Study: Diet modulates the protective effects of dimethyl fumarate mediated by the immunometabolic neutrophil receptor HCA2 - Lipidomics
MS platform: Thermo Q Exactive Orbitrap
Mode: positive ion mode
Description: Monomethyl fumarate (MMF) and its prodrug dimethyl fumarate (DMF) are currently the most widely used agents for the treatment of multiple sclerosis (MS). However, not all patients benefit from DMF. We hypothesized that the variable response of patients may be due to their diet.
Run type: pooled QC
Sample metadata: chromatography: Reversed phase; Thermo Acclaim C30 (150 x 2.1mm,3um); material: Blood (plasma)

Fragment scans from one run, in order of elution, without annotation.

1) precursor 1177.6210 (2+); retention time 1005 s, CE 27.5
MAJOR [over 30%]: 654.6204, 778.6112, 837.6851 | MINOR [up to 10%]: 838.6963, 1232.2466, 1577.3354

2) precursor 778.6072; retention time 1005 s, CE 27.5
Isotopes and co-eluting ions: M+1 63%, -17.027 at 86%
MAJOR [over 30%]: 91.9502, 146.9823, 654.6167 | MODERATE [10 to 30%]: 184.0740, 360.0334, 467.7050, 778.6051 | MINOR [up to 10%]: 208.0826, 346.3471

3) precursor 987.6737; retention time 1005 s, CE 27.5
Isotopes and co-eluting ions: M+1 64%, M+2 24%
MAJOR [over 30%]: 91.9495, 654.6180, 778.6113 | MODERATE [10 to 30%]: 86.0966, 146.9822, 184.0746, 403.1999, 837.6808 | MINOR [up to 10%]: 91.9099, 237.0555, 308.8944, 335.1088

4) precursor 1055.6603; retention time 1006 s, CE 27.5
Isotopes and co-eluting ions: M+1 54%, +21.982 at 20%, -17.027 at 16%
MAJOR [over 30%]: 91.9545, 654.6194, 778.6117, 837.6851 | MODERATE [10 to 30%]: 86.0970, 90.0638, 91.9482, 146.9818, 167.1439, 261.8714, 286.8449, 287.0632, 303.7444, 309.2837, 311.3022, 343.2862, 346.2404, 358.0999, 380.6844, 410.2915, 467.2212 | MINOR [up to 10%]: 209.9374

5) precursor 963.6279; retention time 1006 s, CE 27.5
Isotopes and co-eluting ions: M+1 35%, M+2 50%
MAJOR [over 30%]: 91.9504, 654.6184, 778.6075 | MODERATE [10 to 30%]: 86.0968, 91.9557, 146.9821, 184.0741, 189.8471, 271.9507, 278.7072, 289.8706, 317.3659, 505.1726, 835.6464, 837.6802

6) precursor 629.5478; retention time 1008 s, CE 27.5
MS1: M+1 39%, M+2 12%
MAJOR [over 30%]: 629.5494 | MODERATE [10 to 30%]: 91.9503 | MINOR [up to 10%]: 69.9494, 132.1380, 169.9581, 244.1059, 368.4309, 459.9999, 489.0569

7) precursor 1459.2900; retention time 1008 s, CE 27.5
MAJOR [over 30%]: 654.6158, 655.6205, 778.6176, 779.6082, 837.6792 | MODERATE [10 to 30%]: 146.9827, 211.9983, 263.1745, 319.1711, 320.9597, 392.4336, 725.8339

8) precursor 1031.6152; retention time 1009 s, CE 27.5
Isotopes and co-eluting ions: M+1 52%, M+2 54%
MAJOR [over 30%]: 91.9486, 91.9549, 654.6189, 778.6158, 837.6785 | MODERATE [10 to 30%]: 86.0968, 305.8506, 629.6830

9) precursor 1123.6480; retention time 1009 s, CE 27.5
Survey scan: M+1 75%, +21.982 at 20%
MAJOR [over 30%]: 91.9537, 654.6154, 778.6071, 837.6768 | MODERATE [10 to 30%]: 77.9790, 86.0965, 91.9475, 105.9050, 112.0678, 147.0338, 169.0215, 522.6270, 561.6537, 611.6617

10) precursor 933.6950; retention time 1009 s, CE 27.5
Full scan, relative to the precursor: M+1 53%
MAJOR [over 30%]: 71.0052, 91.9504, 91.9556 | MODERATE [10 to 30%]: 73.0905, 89.8902, 101.9696, 184.0736, 451.8084, 548.5921

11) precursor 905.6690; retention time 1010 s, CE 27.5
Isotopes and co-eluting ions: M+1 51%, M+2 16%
MAJOR [over 30%]: 654.6183, 778.6115 | MODERATE [10 to 30%]: 86.0967, 146.9822, 837.6852 | MINOR [up to 10%]: 184.0740

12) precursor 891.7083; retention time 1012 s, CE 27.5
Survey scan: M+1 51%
MAJOR [over 30%]: 91.9486, 891.7075 | MODERATE [10 to 30%]: 87.9949, 91.9547, 143.1537, 344.8282, 576.1699, 611.4693

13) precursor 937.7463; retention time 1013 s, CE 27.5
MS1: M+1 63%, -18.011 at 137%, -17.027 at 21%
MAJOR [over 30%]: 937.7458 | MODERATE [10 to 30%]: 91.9480, 91.9537, 152.1324, 337.2353, 655.4877, 657.5057 | MINOR [up to 10%]: 258.7681, 284.1050

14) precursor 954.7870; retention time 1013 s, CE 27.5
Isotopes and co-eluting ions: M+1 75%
MAJOR [over 30%]: 91.9502 | MODERATE [10 to 30%]: 79.2190, 79.2277, 82.5502, 84.8320, 89.5783, 90.5342, 179.4283, 185.7462, 244.4178, 314.6254, 405.7706, 410.3534

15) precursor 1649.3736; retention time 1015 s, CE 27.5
MAJOR [over 30%]: 654.6189, 655.6253, 778.6145, 779.6186 | MODERATE [10 to 30%]: 723.3311, 836.6934, 837.6776, 838.6853, 977.6199 | MINOR [up to 10%]: 113.6135, 124.0470, 211.4619, 266.4114

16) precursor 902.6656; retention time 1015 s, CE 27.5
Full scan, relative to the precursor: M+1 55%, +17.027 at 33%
MAJOR [over 30%]: 91.9499, 834.6823 | MODERATE [10 to 30%]: 86.0970, 214.0280, 570.8854, 876.2490 | MINOR [up to 10%]: 104.9910

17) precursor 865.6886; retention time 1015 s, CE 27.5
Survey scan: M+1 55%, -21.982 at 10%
MAJOR [over 30%]: 91.9529, 865.6944 | MODERATE [10 to 30%]: 98.9045, 148.9207, 179.8965, 259.8290, 272.3328, 351.1695, 392.9415, 437.0600, 478.5507, 609.4503, 622.2497, 698.6043, 851.6228

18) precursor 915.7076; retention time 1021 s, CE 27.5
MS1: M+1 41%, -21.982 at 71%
MAJOR [over 30%]: 91.9490, 317.2093, 635.4634, 915.7123 | MODERATE [10 to 30%]: 77.9037, 81.0809, 91.9550, 107.9183

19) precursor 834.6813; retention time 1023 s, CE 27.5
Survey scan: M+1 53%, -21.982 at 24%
MAJOR [over 30%]: 834.6832 | MINOR [up to 10%]: 82.0397, 91.9507, 130.0567, 159.8726, 171.8846, 184.0752, 184.0901, 347.0490, 505.9778

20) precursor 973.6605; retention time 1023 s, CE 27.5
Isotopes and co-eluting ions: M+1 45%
MAJOR [over 30%]: 91.9488, 654.6194, 778.6154 | MODERATE [10 to 30%]: 91.9552, 96.0485, 99.0932, 146.9820, 190.8193, 336.0773, 411.9805, 416.0970

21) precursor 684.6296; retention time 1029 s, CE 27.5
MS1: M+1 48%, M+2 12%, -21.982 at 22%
MAJOR [over 30%]: 684.6305 | MODERATE [10 to 30%]: 91.9504 | MINOR [up to 10%]: 182.2362, 184.1592, 404.3108

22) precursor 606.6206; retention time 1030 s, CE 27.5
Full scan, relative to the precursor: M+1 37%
MAJOR [over 30%]: 91.9534, 606.6207 | MODERATE [10 to 30%]: 205.2489, 266.2841, 284.2957, 340.3588, 564.2675 | MINOR [up to 10%]: 57.0795, 65.9581, 87.0723, 108.9876, 188.8142

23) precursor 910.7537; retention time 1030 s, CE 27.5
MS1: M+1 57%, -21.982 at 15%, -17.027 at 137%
MAJOR [over 30%]: 67.0545, 91.9522 | MODERATE [10 to 30%]: 95.9467, 142.1388, 160.8210, 372.3351, 614.2462, 672.1822, 730.0057

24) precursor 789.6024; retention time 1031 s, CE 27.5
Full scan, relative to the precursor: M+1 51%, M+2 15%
MAJOR [over 30%]: 184.0742, 789.6004 | MODERATE [10 to 30%]: 91.9510, 185.0780 | MINOR [up to 10%]: 59.9964, 86.0347, 193.9188, 210.2167, 461.3616, 589.4212, 636.5684, 733.2092

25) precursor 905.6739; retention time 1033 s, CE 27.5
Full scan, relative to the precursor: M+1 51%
MAJOR [over 30%]: 86.0969, 91.9509, 654.6174, 778.6126 | MODERATE [10 to 30%]: 78.0434, 146.9825, 184.0748, 386.8147, 460.1228, 837.6788

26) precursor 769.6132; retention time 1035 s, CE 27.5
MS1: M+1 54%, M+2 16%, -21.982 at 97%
MAJOR [over 30%]: 769.6138 | MINOR [up to 10%]: 69.0879, 91.9516, 116.0328, 280.0139, 696.4493, 747.1998

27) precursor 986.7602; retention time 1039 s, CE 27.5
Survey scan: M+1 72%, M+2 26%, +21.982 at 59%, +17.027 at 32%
MAJOR [over 30%]: 282.2801 | MODERATE [10 to 30%]: 91.9507 | MINOR [up to 10%]: 79.1036, 115.9094, 468.3574, 879.2520

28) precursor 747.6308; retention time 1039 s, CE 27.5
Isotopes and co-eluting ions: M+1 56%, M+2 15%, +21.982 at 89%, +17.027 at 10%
MAJOR [over 30%]: 91.9512, 233.1177 | MODERATE [10 to 30%]: 174.0515, 184.0735, 363.8480

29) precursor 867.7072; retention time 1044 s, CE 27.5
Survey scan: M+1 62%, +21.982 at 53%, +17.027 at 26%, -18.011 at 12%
MAJOR [over 30%]: 91.9518, 184.0734, 867.7122 | MODERATE [10 to 30%]: 76.0896, 121.1006, 315.9965, 611.4578, 782.7738

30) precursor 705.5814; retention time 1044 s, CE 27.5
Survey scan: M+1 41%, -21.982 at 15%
MAJOR [over 30%]: 91.9538, 705.5804 | MODERATE [10 to 30%]: 70.9152, 100.9520, 114.0039

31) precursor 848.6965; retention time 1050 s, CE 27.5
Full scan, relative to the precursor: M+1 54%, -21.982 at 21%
MAJOR [over 30%]: 848.6981 | MINOR [up to 10%]: 91.9532, 184.0739, 242.9207, 249.2823, 442.1585, 588.4048

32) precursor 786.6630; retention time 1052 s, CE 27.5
MAJOR [over 30%]: 184.0742 | MINOR [up to 10%]: 81.0703, 86.0967, 91.9521, 339.2917, 395.3536, 489.3941

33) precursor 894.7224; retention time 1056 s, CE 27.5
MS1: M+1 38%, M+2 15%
MAJOR [over 30%]: 184.0741, 894.7268 | MODERATE [10 to 30%]: 90.9772, 158.9650, 319.2256, 614.4824, 638.4832 | MINOR [up to 10%]: 91.9510, 128.0474, 167.0856, 169.7877, 240.2762, 320.2280, 355.1168, 512.9488, 613.4775

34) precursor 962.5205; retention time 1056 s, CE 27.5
MAJOR [over 30%]: 158.9647, 226.9522, 282.2802 | MODERATE [10 to 30%]: 90.9774, 91.9508 | MINOR [up to 10%]: 86.0147

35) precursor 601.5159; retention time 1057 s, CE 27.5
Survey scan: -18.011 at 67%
MAJOR [over 30%]: 58.8887, 61.0746, 67.0545, 69.0704, 81.0703, 91.9487, 91.9542, 138.8675, 601.5208

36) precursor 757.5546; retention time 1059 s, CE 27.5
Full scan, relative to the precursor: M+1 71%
MAJOR [over 30%]: 689.5716 | MODERATE [10 to 30%]: 91.9500, 439.3804, 461.3602, 467.4128, 489.3927 | MINOR [up to 10%]: 90.9769, 183.1755

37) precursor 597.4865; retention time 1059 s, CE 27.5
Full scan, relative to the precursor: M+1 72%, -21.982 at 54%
MAJOR [over 30%]: 67.0546, 91.9519, 95.0859, 197.1366, 232.8233, 376.9192, 461.4026, 551.8239, 597.4905 | MODERATE [10 to 30%]: 71.1044, 129.1147

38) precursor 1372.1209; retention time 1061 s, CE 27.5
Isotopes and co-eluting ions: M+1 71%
MAJOR [over 30%]: 97.1106, 106.9468, 183.1075, 188.2326, 358.7015, 391.4526, 537.7156, 553.3751, 588.1078, 619.1561, 650.6191, 843.5577, 944.5184

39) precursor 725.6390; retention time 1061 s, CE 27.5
MAJOR [over 30%]: 91.9527 | MODERATE [10 to 30%]: 51.4357, 53.8249, 55.1755, 55.7052, 56.8143, 89.4920, 162.0520, 272.6026, 315.2831

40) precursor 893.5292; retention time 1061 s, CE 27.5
MAJOR [over 30%]: 90.9774, 91.9495, 158.9655, 319.2277, 597.4878, 613.4844, 637.4841 | MODERATE [10 to 30%]: 81.9610, 88.0905, 95.0863, 178.2197, 298.8749, 609.4378

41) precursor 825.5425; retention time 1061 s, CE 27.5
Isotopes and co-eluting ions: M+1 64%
MAJOR [over 30%]: 91.9490, 91.9552, 184.0740, 442.2610, 509.3574 | MODERATE [10 to 30%]: 66.9035, 184.8137

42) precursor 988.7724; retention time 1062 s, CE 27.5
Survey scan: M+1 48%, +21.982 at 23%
MAJOR [over 30%]: 91.9515, 282.2802, 308.2964 | MODERATE [10 to 30%]: 226.9521, 245.9535, 246.8264, 313.3068, 685.0030, 690.5933, 908.6412 | MINOR [up to 10%]: 93.9257, 105.1311

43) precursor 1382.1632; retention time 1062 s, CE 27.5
MAJOR [over 30%]: 689.5720, 715.5880 | MINOR [up to 10%]: 411.3481, 433.3301, 439.3785, 461.3618, 467.4111, 489.3936, 493.4263, 515.4092, 521.4595, 543.4410

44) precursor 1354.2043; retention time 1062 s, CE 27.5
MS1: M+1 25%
MAJOR [over 30%]: 183.1752, 439.3784, 440.3816, 441.3841, 467.4104, 468.4158, 469.4169 | MODERATE [10 to 30%]: 155.1439, 177.2301, 214.1040, 344.7442, 470.4201, 510.0545, 607.1877, 776.0306, 994.8898, 1209.4364

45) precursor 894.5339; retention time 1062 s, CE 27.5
MAJOR [over 30%]: 91.9519, 184.0748, 319.2279, 614.4881, 637.4801, 638.4838 | MODERATE [10 to 30%]: 178.0880, 200.9788, 202.9547, 245.9682, 613.4850

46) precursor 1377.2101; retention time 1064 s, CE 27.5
MAJOR [over 30%]: 95.0862, 176.8571, 205.0159, 301.2357, 307.0072, 411.3484, 439.3794, 440.3890, 467.4109, 468.4129, 493.4225, 494.4377, 521.4513, 979.6051 | MODERATE [10 to 30%]: 155.1632, 313.0699

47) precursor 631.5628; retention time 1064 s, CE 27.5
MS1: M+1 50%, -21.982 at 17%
MAJOR [over 30%]: 631.5598 | MODERATE [10 to 30%]: 91.9495 | MINOR [up to 10%]: 77.0423, 101.0534, 153.9216, 180.2149, 281.1710, 434.8403, 624.7074

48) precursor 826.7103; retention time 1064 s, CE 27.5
MAJOR [over 30%]: 91.9519, 380.7342 | MODERATE [10 to 30%]: 60.9431, 76.9372, 99.9464, 166.8022, 291.1737, 401.1201, 444.9660, 454.0645, 633.9009

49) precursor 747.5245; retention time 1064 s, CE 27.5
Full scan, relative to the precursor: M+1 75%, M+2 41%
MAJOR [over 30%]: 80.9483, 91.9512 | MODERATE [10 to 30%]: 75.0343, 109.9390, 156.9661, 211.1801, 215.8427, 302.2227, 339.4016, 689.5652

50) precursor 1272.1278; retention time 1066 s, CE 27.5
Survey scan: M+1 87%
MAJOR [over 30%]: 91.9489, 605.5485, 689.5721 | MODERATE [10 to 30%]: 91.9552, 461.8183, 888.7352, 1204.2209 | MINOR [up to 10%]: 91.0960, 272.0147, 321.8410, 486.5166, 535.7546, 548.1022

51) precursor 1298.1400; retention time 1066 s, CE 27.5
MAJOR [over 30%]: 91.9520, 631.5643, 689.5696, 715.5919 | MODERATE [10 to 30%]: 105.9412, 114.0474, 211.1059, 489.3886, 605.5511, 763.1868
